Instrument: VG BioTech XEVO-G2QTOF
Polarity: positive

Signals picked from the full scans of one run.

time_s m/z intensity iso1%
239 627.175 7.2e2 -
239 434.122 6.3e2 41
239 652.221 5.2e2 -
240 330.133 8.0e2 26
240 576.276 6.4e2 -
240 507.210 6.2e2 -
240 163.038 9.2e2 -
240 629.149 4.6e2 -
240 463.154 6.3e2 -
240 680.202 5.2e2 -
240 251.137 4.7e2 -
240 627.163 4.6e2 -
240 537.290 5.7e2 -
240 857.354 4.3e2 -
240 173.132 7.4e2 -
241 551.255 6.3e2 -
241 688.254 5.6e2 -
241 287.053 4.4e2 -
241 249.114 1.3e3 -
241 571.216 1.0e3 -
241 206.082 8.4e2 -
241 151.111 7.1e2 -
241 606.282 6.1e2 44
241 346.149 5.4e2 -
241 147.116 4.6e2 -
241 193.159 4.3e2 -
241 651.239 9.5e2 -
241 606.275 8.5e2 -
241 633.208 6.2e2 -
241 251.167 4.7e2 -
241 355.099 4.6e2 -
241 135.080 4.6e2 -
241 449.105 5.0e2 -
241 435.120 4.6e2 -
241 163.147 6.6e2 -
241 346.155 5.8e2 -
241 287.056 5.5e2 -
241 571.208 5.3e2 -
241 417.154 4.6e2 -
241 707.280 4.5e2 24
241 535.256 4.5e2 -
242 579.201 5.7e2 53
242 224.164 5.3e2 -
242 506.192 5.3e2 -
242 583.165 4.7e2 -
242 706.262 5.4e2 -
242 571.225 5.3e2 -
242 688.259 9.8e2 -
242 219.101 9.2e2 -
242 664.201 8.5e2 -
242 435.165 4.7e2 -
242 534.270 8.4e2 -
242 374.173 6.7e2 -
242 516.187 1.2e3 -
242 652.250 5.9e2 -
242 689.259 5.6e2 -
242 707.270 4.4e2 -
242 777.252 1.0e3 46
242 219.103 6.0e2 -
242 158.002 4.7e2 -
242 447.183 1.1e3 -
242 684.258 5.6e2 -
243 449.111 6.6e2 -
243 251.133 5.7e2 -
243 579.202 5.2e2 -
243 596.174 6.0e2 -
243 611.160 4.9e2 -
243 664.208 9.9e2 -
243 227.164 9.2e2 14
243 175.147 6.2e2 -
243 684.269 7.9e2 -
243 706.273 6.3e2 -
243 572.275 6.4e2 46
243 778.266 4.3e2 -
243 499.195 5.9e2 -
243 611.169 5.3e2 32
244 182.190 9.4e2 -
244 860.262 6.7e2 -
244 630.203 6.5e2 34
244 688.265 6.1e2 -
244 654.252 5.4e2 -
244 163.039 8.2e2 -
244 604.266 5.3e2 -
244 181.086 4.6e2 -
244 441.151 4.3e2 -
244 666.227 1.1e3 25
244 205.120 5.0e2 -
245 516.186 1.2e3 42
245 241.143 4.5e2 -
245 207.135 6.0e2 -
245 572.276 5.6e2 -
245 301.033 6.4e2 -
245 196.139 4.7e2 -
245 1071.360 9.3e2 45
245 289.071 7.9e2 -
245 271.633 6.5e2 -
245 630.204 6.0e2 -
245 227.164 9.0e2 -
245 315.141 8.6e2 -
245 1070.370 1.3e3 -
245 478.196 9.9e2 -
245 224.167 5.2e2 -
245 533.274 4.8e2 -
245 951.373 7.5e2 42
245 193.158 7.1e2 -
246 1139.543 5.7e2 97
246 135.116 5.2e2 -
246 1008.459 9.1e2 -
246 535.276 5.5e2 -
246 1054.389 4.8e2 -
246 285.629 7.0e2 -
246 535.283 5.0e2 -
246 1081.452 4.9e2 -
246 251.134 4.5e2 -
246 271.631 6.4e2 -
246 588.260 8.0e2 -
246 193.155 7.1e2 -
246 135.114 5.6e2 -
246 1140.521 8.4e2 38
246 373.213 8.0e2 -
246 1070.356 4.3e2 -
246 1054.369 6.3e2 -
246 1009.442 5.2e2 -
246 625.176 1.3e3 -
246 373.221 9.9e2 -
246 223.130 8.6e2 -
246 579.319 5.1e2 -
246 447.092 4.7e2 -
247 1008.441 9.1e2 -
247 535.265 8.3e2 -
247 572.218 8.1e2 -
247 1139.525 1.4e3 49
247 898.196 1.3e3 -
247 982.333 9.0e2 -
247 535.274 1.2e3 29
247 173.132 1.1e3 -
247 344.150 4.6e2 -
247 1009.430 4.6e2 -
247 149.132 8.6e2 -
247 666.211 9.3e2 -
247 163.148 6.1e2 -
247 135.080 4.9e2 -
247 899.213 6.6e2 -
248 353.195 9.2e2 -
248 193.156 7.7e2 -
248 579.318 7.2e2 -
248 227.170 4.7e2 -
248 951.392 4.6e2 -
248 466.110 4.6e2 -
248 353.202 4.5e2 -
248 503.248 7.2e2 -
248 110.020 4.5e2 -
249 625.166 5.8e2 -
249 251.137 5.7e2 -
249 951.376 1.0e3 -
249 448.101 5.1e2 -
249 447.095 8.7e2 -
249 899.234 4.6e2 -
249 982.351 7.0e2 -
249 625.178 5.3e2 32
250 952.375 5.3e2 -
250 664.194 5.2e2 -
250 353.195 4.8e2 -
250 664.208 8.7e2 -
251 158.961 6.2e2 -
251 595.168 6.0e2 -
252 163.039 6.9e2 -
252 869.339 4.6e2 -
252 576.262 9.1e2 -
252 954.301 7.4e2 -
252 177.050 5.6e2 -
252 315.138 6.0e2 -
252 668.237 6.3e2 -
252 1012.411 5.0e2 -
252 706.221 1.0e3 -
252 1012.384 4.8e2 -
252 158.003 4.8e2 -
252 544.162 4.5e2 -
252 177.054 7.3e2 -
252 451.105 5.3e2 -
253 668.225 6.6e2 -
253 1012.398 6.5e2 39
253 834.285 5.9e2 -
253 346.157 4.7e2 -
253 221.153 4.4e2 -
253 606.272 4.9e2 -
253 649.217 4.9e2 -
253 496.285 4.6e2 -
253 581.210 7.8e2 44
253 451.117 6.9e2 -
253 834.272 5.5e2 -
253 581.218 5.3e2 27
254 496.292 5.2e2 -
254 287.058 9.3e2 -
254 581.199 5.8e2 -
254 314.141 6.7e2 35
254 553.109 6.8e2 -
254 620.245 6.9e2 50
254 667.218 6.3e2 -
255 158.002 5.4e2 -
